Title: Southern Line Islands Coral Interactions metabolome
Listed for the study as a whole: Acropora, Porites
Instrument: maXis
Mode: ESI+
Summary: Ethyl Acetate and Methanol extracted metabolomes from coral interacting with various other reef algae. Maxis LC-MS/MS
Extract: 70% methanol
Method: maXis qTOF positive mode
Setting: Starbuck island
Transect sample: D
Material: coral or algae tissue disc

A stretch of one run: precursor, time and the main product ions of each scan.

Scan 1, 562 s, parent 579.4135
577.369 [100]
576.399 [25]
561.517 [20]
467.263 [25]
465.251 [45]
405.225 [17]
321.200 [29]
314.082 [17]
281.209 [18]
264.133 [23]
259.079 [17]
239.083 [23]
225.207 [17]
213.069 [17]
194.098 [18]
158.969 [17]
101.057 [18]
99.084 [20]

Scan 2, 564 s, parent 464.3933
462.499 [38]
461.362 [43]
461.285 [38]
423.296 [49]
291.121 [39]
281.185 [36]
279.113 [47]
251.145 [58]
209.099 [38]
194.116 [40]
183.151 [36]
177.105 [41]
176.106 [100]
167.105 [52]
166.120 [36]
158.962 [42]
149.100 [57]
148.112 [51]

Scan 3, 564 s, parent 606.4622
604.473 [41]
603.475 [72]
547.412 [30]
546.416 [28]
494.316 [29]
434.288 [100]
364.177 [29]
338.346 [35]
336.181 [46]
322.161 [48]
277.163 [34]
276.158 [51]
258.151 [34]
235.129 [42]
223.151 [26]
190.115 [24]
159.108 [27]
107.964 [26]

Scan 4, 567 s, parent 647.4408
645.512 [100]
645.478 [34]
644.453 [38]
604.909 [34]
535.294 [53]
499.401 [32]
463.238 [32]
441.293 [36]
432.358 [32]
349.230 [34]
340.908 [36]
306.203 [33]
301.087 [32]
299.136 [32]
281.137 [64]
235.141 [35]
226.944 [45]
207.104 [34]

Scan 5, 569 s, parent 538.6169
536.607 [100]
536.329 [31]
535.398 [33]
520.572 [37]
497.270 [36]
469.365 [42]
372.948 [25]
286.300 [63]
285.300 [37]
282.320 [30]
271.264 [67]
250.882 [25]
222.123 [25]
202.840 [28]
199.141 [30]
179.112 [26]
161.148 [28]
123.115 [26]

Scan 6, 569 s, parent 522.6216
520.413 [100]
520.383 [71]
519.353 [80]
487.331 [55]
460.346 [86]
399.046 [61]
373.321 [60]
352.316 [54]
331.770 [53]
320.289 [57]
284.297 [54]
261.178 [57]
208.136 [55]
165.098 [53]
155.146 [57]
142.099 [59]
123.113 [60]
98.917 [65]

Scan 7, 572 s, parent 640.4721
578.659 [97]
578.453 [69]
571.366 [65]
467.333 [84]
440.754 [76]
431.373 [75]
424.309 [78]
373.203 [72]
339.190 [78]
329.300 [62]
302.170 [71]
235.136 [100]
231.097 [69]
215.138 [68]
180.891 [68]
173.151 [69]
161.131 [79]
118.990 [63]

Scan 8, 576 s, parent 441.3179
439.508 [63]
438.500 [100]
406.733 [11]
324.319 [15]
307.259 [13]
242.284 [11]
215.266 [11]
198.098 [10]
193.159 [10]
193.085 [10]
167.145 [16]
166.159 [10]
135.117 [17]
135.006 [11]
125.136 [12]
123.076 [10]
107.083 [10]
96.042 [11]

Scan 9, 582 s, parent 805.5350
674.458 [10]
606.399 [10]
605.407 [15]
468.547 [15]
467.539 [29]
466.531 [100]
441.300 [14]
415.166 [14]
395.036 [10]
324.147 [10]
315.865 [13]
303.214 [9]
227.051 [10]
226.953 [13]
226.948 [18]
215.119 [11]
158.961 [14]
154.054 [9]

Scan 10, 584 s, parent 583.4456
581.831 [9]
581.435 [13]
581.397 [10]
580.403 [6]
335.187 [8]
281.136 [8]
264.122 [10]
227.077 [9]
226.078 [12]
225.075 [100]
207.064 [37]
197.076 [16]
189.055 [10]
179.067 [40]
163.110 [8]
161.057 [17]
158.966 [9]
151.073 [8]

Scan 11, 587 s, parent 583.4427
583.442 [12]
581.378 [21]
569.506 [11]
525.457 [13]
519.365 [15]
299.144 [20]
265.131 [16]
264.122 [29]
242.919 [19]
226.077 [25]
225.075 [100]
218.118 [15]
208.070 [12]
207.064 [24]
189.054 [23]
179.071 [12]
163.071 [10]
161.059 [10]

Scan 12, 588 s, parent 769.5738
767.573 [57]
760.902 [35]
735.521 [32]
701.483 [38]
605.400 [35]
494.955 [37]
468.549 [40]
455.314 [41]
431.916 [56]
430.920 [73]
391.340 [35]
386.190 [48]
385.201 [93]
362.925 [62]
350.161 [37]
294.942 [40]
226.949 [100]
187.135 [34]

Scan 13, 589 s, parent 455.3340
453.520 [57]
452.523 [100]
413.273 [22]
401.246 [19]
364.367 [16]
360.350 [18]
353.164 [21]
345.081 [16]
344.291 [17]
329.182 [17]
315.157 [16]
285.310 [15]
279.161 [17]
277.096 [19]
256.122 [17]
226.258 [15]
215.129 [15]
214.254 [17]

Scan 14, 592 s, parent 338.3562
306.121 [59]
291.153 [70]
270.219 [78]
232.201 [70]
190.155 [62]
188.160 [64]
176.138 [58]
158.967 [62]
158.092 [81]
157.080 [59]
155.148 [66]
151.111 [75]
150.058 [59]
145.107 [100]
142.123 [72]
106.066 [62]
93.059 [83]
91.055 [70]

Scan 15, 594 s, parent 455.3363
453.516 [50]
453.381 [24]
453.291 [24]
452.520 [100]
392.366 [22]
365.227 [23]
289.140 [22]
280.184 [22]
275.255 [23]
273.162 [23]
223.126 [22]
191.172 [23]
184.879 [22]
137.051 [27]
133.100 [25]
117.054 [31]
116.107 [25]
110.102 [22]

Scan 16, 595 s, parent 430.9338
429.298 [28]
429.255 [46]
375.357 [20]
365.192 [30]
364.204 [21]
363.237 [22]
330.312 [21]
301.186 [19]
261.152 [21]
248.122 [19]
237.104 [20]
232.208 [23]
226.955 [38]
184.887 [21]
158.962 [100]
149.024 [30]
123.082 [30]
111.111 [27]

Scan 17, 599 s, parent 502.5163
502.509 [100]
500.513 [93]
500.458 [77]
499.419 [73]
499.412 [84]
499.317 [70]
487.278 [71]
443.335 [92]
388.202 [67]
361.214 [90]
333.200 [74]
299.114 [79]
245.113 [73]
239.104 [75]
232.090 [74]
199.104 [71]
140.066 [64]
123.047 [64]

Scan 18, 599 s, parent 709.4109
707.536 [22]
707.501 [33]
707.445 [34]
706.527 [51]
672.372 [27]
671.371 [25]
550.234 [21]
510.563 [23]
471.857 [22]
466.529 [100]
464.287 [21]
368.382 [27]
340.349 [29]
305.214 [20]
297.095 [24]
279.082 [48]
216.924 [21]
189.098 [21]

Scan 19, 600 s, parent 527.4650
525.845 [57]
525.594 [63]
525.423 [98]
525.341 [100]
524.589 [84]
506.582 [71]
486.220 [53]
485.391 [55]
481.516 [89]
480.527 [64]
471.371 [93]
467.396 [53]
427.326 [56]
391.260 [73]
258.813 [53]
189.098 [54]
153.051 [54]
137.091 [53]

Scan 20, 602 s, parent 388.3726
371.235 [100]
367.238 [73]
342.164 [76]
341.156 [71]
328.248 [76]
326.211 [77]
264.702 [84]
261.149 [73]
218.189 [77]
217.105 [81]
203.197 [71]
195.095 [79]
184.893 [73]
183.059 [81]
149.024 [74]
136.116 [71]
108.021 [71]
106.065 [85]

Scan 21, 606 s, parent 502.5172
500.521 [100]
500.378 [46]
499.794 [46]
499.462 [62]
485.420 [67]
442.223 [45]
345.226 [69]
333.282 [64]
330.266 [45]
307.145 [44]
266.154 [52]
237.131 [48]
237.076 [46]
198.079 [45]
184.893 [44]
167.110 [53]
143.088 [49]
137.057 [85]

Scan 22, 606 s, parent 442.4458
385.229 [24]
377.213 [22]
331.301 [31]
330.296 [78]
313.285 [40]
312.291 [79]
295.181 [22]
270.281 [84]
252.293 [30]
252.265 [50]
228.193 [32]
141.146 [22]
116.071 [100]
109.096 [27]
105.916 [26]
98.088 [26]
91.862 [24]
77.942 [25]

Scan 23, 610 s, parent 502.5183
500.520 [100]
500.465 [30]
500.408 [24]
492.822 [25]
457.261 [56]
395.480 [26]
386.370 [24]
367.216 [25]
333.237 [25]
306.208 [26]
293.250 [26]
271.170 [25]
261.185 [26]
259.175 [26]
226.953 [39]
223.092 [25]
221.110 [35]
158.963 [27]

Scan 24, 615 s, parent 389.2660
387.226 [100]
373.252 [53]
372.180 [54]
371.152 [65]
361.117 [75]
341.169 [54]
331.228 [59]
329.231 [58]
307.182 [60]
300.297 [57]
288.263 [56]
251.132 [60]
249.137 [53]
200.247 [69]
175.020 [54]
164.920 [54]
163.069 [68]
107.087 [64]

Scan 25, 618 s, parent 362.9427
361.266 [100]
361.242 [81]
361.207 [44]
361.158 [24]
360.258 [19]
343.774 [19]
329.293 [27]
303.151 [41]
299.204 [21]
278.175 [20]
275.186 [19]
226.948 [24]
193.078 [27]
187.110 [19]
158.963 [84]
144.190 [18]
123.036 [19]
106.062 [37]

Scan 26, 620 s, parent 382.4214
344.314 [15]
339.199 [18]
329.204 [15]
276.260 [20]
237.113 [14]
228.167 [15]
206.093 [16]
186.187 [18]
172.168 [15]
159.155 [19]
158.152 [100]
158.100 [15]
149.131 [14]
135.073 [15]
110.094 [16]
107.084 [18]
95.087 [20]
72.947 [15]

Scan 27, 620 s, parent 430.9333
429.405 [19]
429.328 [16]
429.294 [19]
429.225 [12]
416.288 [12]
408.882 [13]
373.239 [11]
361.247 [13]
332.328 [13]
332.223 [12]
303.182 [11]
240.197 [12]
226.950 [86]
198.815 [11]
167.042 [15]
158.963 [100]
125.020 [13]
90.967 [11]

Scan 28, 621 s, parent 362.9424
361.265 [100]
361.229 [66]
361.162 [18]
360.806 [17]
319.295 [20]
313.186 [23]
302.171 [17]
297.136 [18]
259.178 [18]
256.213 [17]
233.112 [18]
232.220 [22]
226.955 [54]
191.101 [17]
172.125 [20]
158.962 [76]
151.065 [17]
146.103 [21]

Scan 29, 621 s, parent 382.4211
364.414 [3]
357.765 [3]
340.345 [3]
305.148 [3]
301.149 [2]
258.269 [2]
251.138 [3]
245.125 [3]
218.843 [3]
215.090 [3]
172.172 [4]
168.166 [3]
159.156 [12]
158.153 [100]
158.123 [3]
139.074 [3]
137.058 [3]
58.913 [3]

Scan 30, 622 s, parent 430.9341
429.332 [41]
416.359 [15]
411.189 [19]
372.214 [18]
371.259 [18]
285.134 [19]
284.210 [21]
273.133 [18]
258.224 [18]
227.959 [18]
226.952 [51]
191.148 [18]
162.018 [15]
158.964 [100]
155.064 [17]
149.088 [18]
114.042 [15]
90.977 [18]

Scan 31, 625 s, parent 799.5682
797.611 [32]
797.583 [28]
797.512 [33]
796.581 [48]
796.509 [27]
734.486 [29]
733.482 [33]
730.517 [32]
647.450 [48]
544.290 [39]
501.462 [32]
497.311 [36]
496.567 [42]
494.561 [100]
417.268 [30]
362.928 [38]
273.183 [31]
226.949 [38]

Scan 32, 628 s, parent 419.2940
417.333 [68]
417.284 [75]
417.253 [81]
401.295 [100]
374.309 [57]
371.258 [58]
357.233 [65]
351.188 [68]
331.291 [89]
293.134 [79]
279.296 [61]
273.149 [60]
247.132 [67]
236.134 [95]
174.023 [61]
164.079 [58]
149.051 [56]
119.085 [60]

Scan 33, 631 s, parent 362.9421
361.271 [67]
361.232 [100]
304.290 [15]
303.356 [15]
265.175 [24]
240.194 [16]
233.105 [20]
231.090 [15]
222.152 [16]
212.149 [15]
203.050 [15]
176.146 [18]
158.961 [75]
153.026 [15]
124.084 [15]
123.038 [15]
118.970 [17]
59.062 [16]

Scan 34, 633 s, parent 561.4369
559.558 [54]
559.508 [39]
559.453 [51]
559.413 [31]
559.369 [35]
558.561 [52]
558.506 [23]
515.342 [26]
501.472 [20]
474.284 [25]
450.289 [64]
449.283 [100]
419.316 [19]
352.398 [18]
295.162 [19]
143.048 [21]
111.117 [17]
111.080 [20]

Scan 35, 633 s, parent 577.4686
575.495 [60]
575.427 [100]
575.264 [89]
563.531 [94]
534.020 [80]
457.306 [82]
446.369 [56]
361.263 [58]
341.775 [60]
296.317 [57]
285.298 [55]
282.315 [75]
254.280 [73]
226.949 [78]
180.096 [57]
165.083 [55]
153.052 [58]
53.896 [55]

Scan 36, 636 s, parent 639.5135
637.516 [5]
637.425 [5]
571.467 [4]
355.206 [6]
264.118 [7]
244.088 [4]
243.086 [5]
227.083 [7]
226.952 [6]
226.073 [9]
225.074 [100]
207.063 [18]
197.076 [6]
190.119 [7]
179.068 [12]
161.061 [5]
158.964 [5]
96.095 [4]

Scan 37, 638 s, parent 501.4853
499.444 [68]
499.338 [38]
499.306 [36]
498.764 [26]
432.294 [28]
413.316 [26]
398.386 [26]
299.138 [27]
296.699 [26]
293.952 [26]
278.145 [28]
226.952 [71]
221.133 [25]
217.203 [29]
159.970 [27]
158.961 [100]
154.099 [26]
122.099 [29]

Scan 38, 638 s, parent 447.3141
445.348 [100]
445.281 [51]
445.238 [66]
393.246 [32]
385.302 [51]
361.275 [31]
351.173 [34]
305.175 [32]
234.156 [31]
220.096 [35]
193.083 [60]
192.071 [36]
178.988 [45]
174.938 [32]
158.959 [32]
135.112 [30]
107.959 [33]
88.867 [34]

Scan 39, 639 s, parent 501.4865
499.456 [39]
499.402 [31]
499.374 [37]
499.347 [51]
498.571 [42]
443.275 [34]
291.234 [25]
277.174 [25]
247.173 [27]
247.089 [27]
232.093 [25]
226.950 [31]
207.103 [25]
205.114 [25]
166.152 [29]
158.966 [100]
102.892 [27]
90.975 [43]

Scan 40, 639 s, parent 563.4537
561.466 [27]
561.418 [38]
561.357 [21]
561.315 [14]
503.286 [14]
501.398 [23]
452.305 [28]
451.312 [17]
411.374 [10]
321.176 [12]
291.166 [10]
284.297 [14]
270.317 [18]
268.300 [10]
257.138 [10]
242.266 [10]
226.951 [100]
158.961 [22]

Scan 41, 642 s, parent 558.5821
556.591 [61]
556.483 [67]
556.349 [33]
555.488 [33]
555.407 [44]
501.435 [35]
499.348 [37]
489.327 [34]
487.409 [33]
450.295 [40]
449.290 [100]
337.176 [48]
319.312 [33]
317.214 [34]
226.950 [87]
216.919 [66]
189.184 [33]
146.062 [34]

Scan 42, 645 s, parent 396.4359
394.197 [63]
327.151 [51]
291.152 [49]
261.086 [50]
259.131 [65]
211.035 [48]
193.196 [49]
186.182 [59]
179.145 [48]
176.152 [52]
172.170 [100]
163.153 [48]
159.152 [46]
158.155 [100]
153.130 [59]
144.131 [52]
133.959 [48]
123.118 [48]

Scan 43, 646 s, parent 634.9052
633.381 [16]
632.551 [12]
631.567 [14]
631.490 [23]
616.559 [12]
615.564 [14]
503.415 [15]
459.424 [13]
362.935 [15]
355.300 [12]
347.183 [12]
310.133 [12]
288.227 [12]
242.275 [12]
226.951 [100]
191.173 [13]
158.964 [40]
135.963 [12]

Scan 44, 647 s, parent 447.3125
445.359 [100]
445.341 [59]
445.233 [50]
427.218 [37]
390.268 [42]
389.228 [39]
381.238 [71]
359.252 [49]
341.024 [35]
299.738 [36]
245.109 [48]
237.102 [37]
208.129 [40]
205.057 [38]
190.980 [34]
176.992 [34]
149.027 [38]
131.964 [35]

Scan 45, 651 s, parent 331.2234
329.290 [69]
329.201 [62]
328.974 [85]
301.268 [57]
300.263 [93]
292.295 [53]
287.250 [53]
283.300 [47]
273.168 [66]
261.112 [100]
232.200 [57]
214.155 [47]
203.176 [47]
174.124 [78]
147.006 [90]
144.043 [85]
93.074 [45]
72.097 [95]

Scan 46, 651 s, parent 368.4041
325.232 [73]
270.195 [78]
256.269 [75]
255.063 [86]
239.256 [82]
237.103 [77]
199.232 [90]
161.128 [77]
145.141 [88]
134.109 [84]
121.106 [80]
120.081 [71]
114.092 [73]
109.105 [92]
106.070 [94]
102.092 [84]
97.103 [86]
95.086 [100]

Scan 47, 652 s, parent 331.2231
329.208 [57]
316.225 [57]
301.776 [100]
296.232 [53]
277.173 [45]
273.142 [22]
232.210 [57]
203.861 [10]
176.142 [45]
150.092 [77]
137.131 [73]
120.081 [60]
93.053 [73]

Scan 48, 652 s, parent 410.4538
408.463 [37]
408.420 [85]
394.434 [36]
393.344 [34]
382.427 [36]
380.410 [37]
335.182 [33]
306.250 [36]
278.171 [45]
221.150 [32]
186.186 [34]
172.202 [32]
172.173 [36]
158.181 [42]
158.152 [100]
157.149 [36]
156.138 [42]
124.046 [42]

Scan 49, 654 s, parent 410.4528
408.415 [71]
356.353 [61]
295.140 [55]
270.303 [50]
270.277 [48]
256.297 [57]
254.297 [56]
235.094 [48]
221.120 [61]
212.194 [50]
187.188 [52]
186.177 [62]
169.079 [50]
159.121 [58]
158.153 [100]
140.142 [50]
137.096 [62]
122.096 [50]

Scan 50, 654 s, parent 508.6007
506.565 [84]
506.342 [54]
505.334 [100]
492.548 [51]
479.688 [25]
396.425 [85]
367.023 [26]
348.142 [27]
333.282 [25]
293.282 [25]
284.299 [35]
282.317 [45]
272.333 [23]
261.154 [23]
256.260 [39]
195.101 [24]
167.149 [34]
158.965 [23]

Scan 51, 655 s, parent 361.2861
345.196 [100]
344.346 [64]
300.277 [62]
275.174 [78]
257.152 [59]
235.127 [74]
228.034 [72]
205.158 [72]
204.173 [59]
191.066 [61]
190.984 [61]
175.079 [63]
170.111 [75]
169.087 [62]
158.961 [62]
133.050 [58]
124.043 [62]
106.062 [64]

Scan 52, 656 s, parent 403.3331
401.300 [63]
401.263 [100]
401.227 [45]
369.325 [32]
333.133 [31]
307.110 [33]
285.125 [31]
277.155 [34]
265.122 [37]
253.108 [34]
240.798 [31]
239.127 [37]
235.130 [41]
231.143 [34]
172.989 [32]
134.097 [36]
109.098 [37]
107.964 [32]

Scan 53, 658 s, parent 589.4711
587.493 [100]
587.407 [61]
587.385 [32]
586.484 [36]
554.371 [30]
528.454 [32]
489.428 [34]
478.337 [42]
318.294 [33]
306.924 [31]
301.186 [32]
283.190 [76]
265.177 [42]
219.179 [39]
181.084 [37]
163.114 [30]
139.074 [57]
137.133 [38]

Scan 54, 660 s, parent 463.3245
461.359 [100]
461.328 [56]
461.278 [66]
461.218 [63]
443.302 [47]
417.310 [54]
377.181 [32]
333.276 [31]
310.319 [37]
279.181 [31]
242.291 [30]
223.131 [40]
188.070 [34]
175.039 [31]
171.075 [35]
158.962 [44]
123.080 [35]
109.065 [31]

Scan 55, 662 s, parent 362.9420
361.268 [94]
361.232 [35]
361.208 [30]
352.397 [14]
347.219 [14]
347.149 [26]
343.070 [14]
328.299 [14]
303.195 [21]
303.155 [19]
293.226 [15]
277.240 [15]
271.149 [24]
235.092 [15]
226.948 [29]
225.117 [15]
181.120 [14]
158.963 [100]

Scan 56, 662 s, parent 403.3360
401.279 [100]
359.272 [50]
345.201 [53]
345.175 [50]
335.223 [59]
316.191 [50]
301.172 [50]
235.089 [56]
209.075 [54]
203.027 [69]
201.086 [54]
195.089 [50]
193.082 [54]
181.085 [50]
151.148 [54]
135.003 [73]
134.089 [66]
97.028 [56]

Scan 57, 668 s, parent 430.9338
429.292 [59]
429.250 [34]
393.232 [27]
390.210 [27]
370.205 [27]
355.218 [27]
345.221 [30]
333.201 [28]
319.183 [26]
303.121 [28]
278.183 [27]
258.049 [29]
235.127 [31]
226.950 [53]
206.171 [37]
158.963 [100]
133.082 [33]
90.977 [29]

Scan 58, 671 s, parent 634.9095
633.370 [17]
632.546 [27]
631.551 [25]
631.500 [20]
631.435 [15]
617.565 [25]
616.570 [17]
615.557 [47]
571.465 [16]
523.223 [21]
430.912 [25]
362.928 [25]
335.166 [16]
324.245 [23]
321.216 [18]
227.955 [17]
226.950 [100]
158.962 [53]

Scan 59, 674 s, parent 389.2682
387.304 [100]
387.225 [76]
359.318 [66]
343.260 [74]
340.261 [66]
332.216 [66]
331.212 [65]
317.187 [71]
305.176 [62]
286.733 [60]
261.243 [85]
260.231 [63]
241.091 [63]
123.080 [74]
123.047 [65]
101.075 [78]
98.099 [63]
94.059 [69]

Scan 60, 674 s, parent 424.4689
422.435 [100]
335.169 [56]
317.208 [58]
311.161 [53]
268.297 [54]
253.139 [51]
252.123 [51]
251.123 [90]
211.098 [54]
179.075 [56]
173.175 [52]
166.860 [56]
165.093 [54]
154.181 [66]
152.136 [56]
137.100 [54]
132.988 [56]
125.129 [60]

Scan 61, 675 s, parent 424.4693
422.428 [100]
416.359 [56]
365.148 [44]
334.201 [44]
308.240 [49]
297.345 [53]
296.323 [60]
293.172 [44]
263.132 [56]
257.253 [44]
228.228 [62]
223.089 [44]
200.198 [88]
173.171 [49]
172.168 [80]
150.123 [52]
123.043 [92]
106.066 [50]

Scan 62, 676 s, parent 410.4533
313.214 [48]
301.148 [61]
295.260 [47]
289.184 [62]
267.221 [48]
265.139 [48]
254.203 [50]
243.140 [47]
240.271 [55]
237.104 [46]
219.166 [46]
186.184 [49]
177.087 [49]
165.095 [46]
158.152 [100]
138.059 [51]
137.095 [50]
121.120 [44]

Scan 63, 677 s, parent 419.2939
417.432 [64]
417.291 [89]
417.250 [57]
417.222 [82]
416.419 [100]
403.296 [53]
401.231 [50]
333.160 [46]
315.211 [50]
293.135 [56]
263.166 [46]
261.145 [48]
235.133 [49]
233.115 [55]
193.080 [49]
131.069 [56]
112.051 [48]
109.099 [45]

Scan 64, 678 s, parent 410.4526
371.140 [40]
353.235 [36]
353.167 [37]
351.266 [41]
297.893 [51]
297.059 [35]
217.211 [36]
189.010 [39]
186.182 [63]
181.048 [33]
178.164 [33]
172.170 [51]
158.152 [100]
141.121 [33]
139.137 [37]
137.130 [37]
123.040 [36]
109.104 [33]

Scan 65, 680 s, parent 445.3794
443.302 [100]
399.234 [96]
391.184 [81]
385.220 [97]
375.222 [71]
359.259 [88]
343.254 [70]
310.266 [71]
305.140 [68]
235.132 [74]
234.141 [87]
227.185 [67]
193.084 [65]
177.045 [70]
174.941 [68]
173.016 [71]
158.962 [72]
123.045 [65]

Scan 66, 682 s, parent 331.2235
329.166 [70]
315.152 [100]
314.262 [63]
298.114 [57]
294.253 [72]
257.113 [79]
225.838 [55]
188.106 [84]
180.797 [75]
161.047 [73]
157.081 [58]
144.069 [70]
133.091 [72]
129.067 [60]
123.109 [54]
109.105 [66]
107.074 [64]
99.082 [72]

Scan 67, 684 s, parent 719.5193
717.600 [35]
717.527 [52]
717.342 [39]
716.812 [39]
716.605 [32]
716.534 [46]
715.603 [30]
512.345 [30]
501.487 [28]
389.312 [26]
362.925 [32]
319.234 [24]
267.135 [26]
242.923 [100]
226.950 [53]
216.929 [25]
158.960 [28]
140.138 [26]

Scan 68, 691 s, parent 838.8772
837.018 [31]
835.616 [71]
703.525 [41]
702.845 [35]
643.108 [33]
634.875 [48]
566.888 [69]
527.261 [31]
498.903 [70]
473.402 [30]
467.292 [35]
430.920 [100]
417.736 [37]
408.183 [33]
363.256 [32]
362.922 [75]
321.133 [30]
226.950 [38]

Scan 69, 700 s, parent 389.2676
387.245 [100]
387.208 [64]
345.318 [44]
341.187 [44]
331.204 [47]
330.316 [53]
330.255 [63]
329.127 [44]
311.117 [44]
291.186 [59]
277.136 [87]
274.142 [49]
217.043 [52]
205.133 [45]
178.989 [53]
152.137 [48]
149.027 [59]
135.004 [47]

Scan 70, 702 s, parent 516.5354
514.529 [97]
513.430 [78]
513.346 [82]
476.253 [53]
432.258 [53]
405.306 [58]
363.284 [60]
361.270 [57]
331.195 [60]
319.190 [52]
303.205 [55]
270.320 [61]
244.232 [54]
243.123 [52]
236.052 [58]
233.074 [100]
218.064 [54]
195.099 [54]

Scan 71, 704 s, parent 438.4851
436.363 [100]
436.262 [61]
435.244 [53]
409.123 [53]
405.339 [56]
377.159 [49]
351.175 [52]
336.374 [51]
309.171 [49]
253.141 [52]
251.136 [48]
242.246 [53]
215.018 [47]
192.177 [55]
186.187 [61]
165.043 [61]
154.085 [55]
115.072 [53]

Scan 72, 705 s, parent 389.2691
387.232 [100]
342.224 [40]
329.256 [39]
328.296 [40]
327.230 [42]
277.188 [39]
276.122 [43]
271.167 [41]
261.145 [40]
253.130 [58]
219.108 [46]
193.084 [44]
190.162 [40]
150.093 [42]
149.017 [35]
123.080 [42]
109.098 [36]
106.070 [37]

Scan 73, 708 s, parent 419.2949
417.297 [100]
417.252 [78]
417.150 [43]
402.261 [44]
382.930 [41]
371.249 [47]
359.258 [42]
333.223 [42]
331.283 [40]
283.157 [49]
277.128 [42]
252.218 [55]
249.192 [56]
150.083 [42]
123.040 [44]
120.080 [44]
115.075 [44]
111.042 [47]

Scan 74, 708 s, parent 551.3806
549.344 [51]
549.281 [33]
548.609 [34]
548.332 [39]
547.879 [28]
518.332 [28]
482.247 [32]
464.517 [32]
379.285 [30]
282.318 [45]
282.310 [66]
268.301 [34]
257.272 [30]
256.260 [40]
254.281 [100]
239.242 [29]
226.956 [32]
179.075 [31]
